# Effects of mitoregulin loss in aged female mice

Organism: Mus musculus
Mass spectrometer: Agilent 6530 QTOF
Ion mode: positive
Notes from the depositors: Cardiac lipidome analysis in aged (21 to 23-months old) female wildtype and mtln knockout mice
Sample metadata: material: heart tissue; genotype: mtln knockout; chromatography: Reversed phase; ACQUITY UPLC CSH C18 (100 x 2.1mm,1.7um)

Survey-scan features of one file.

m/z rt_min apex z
885.675 12.52 7.9e3 1
1050.842 12.52 2.7e3 1
982.787 12.52 1.9e3 -
889.669 12.54 7.4e3 1
913.671 12.54 5.9e3 1
964.692 12.54 2.1e3 -
938.817 12.55 2.1e4 1
952.831 12.55 1.3e4 1
898.705 12.55 1.1e4 -
963.819 12.55 9.4e3 -
947.723 12.55 7.9e3 -
765.095 12.55 4.5e3 1
706.650 12.55 2.8e3 1
1024.828 12.55 2.0e3 -
906.184 12.55 1.9e3 1
766.579 12.55 1.8e3 -
1443.006 12.56 1.7e4 1
976.831 12.56 1.1e4 1
1044.804 12.56 7.0e3 1
316.321 12.56 6.8e3 -
1012.833 12.56 4.4e3 1
1425.978 12.56 3.8e3 1
804.709 12.56 1.9e3 1
1447.964 12.56 1.9e3 1
623.005 12.58 9.8e3 2
1244.996 12.58 4.5e3 1
988.834 12.59 2.0e4 1
1002.845 12.59 1.2e4 1
915.686 12.61 1.7e4 1
898.752 12.61 6.4e3 -
1458.002 12.61 3.3e3 1
289.293 12.62 3.1e3 -
715.709 12.62 2.0e3 1
830.725 12.63 3.4e3 1
1020.803 12.64 1.5e4 1
961.819 12.65 2.3e4 1
932.769 12.65 1.1e4 1
481.414 12.65 9.2e3 2
689.692 12.65 2.0e3 1
1478.008 12.67 1.2e4 1
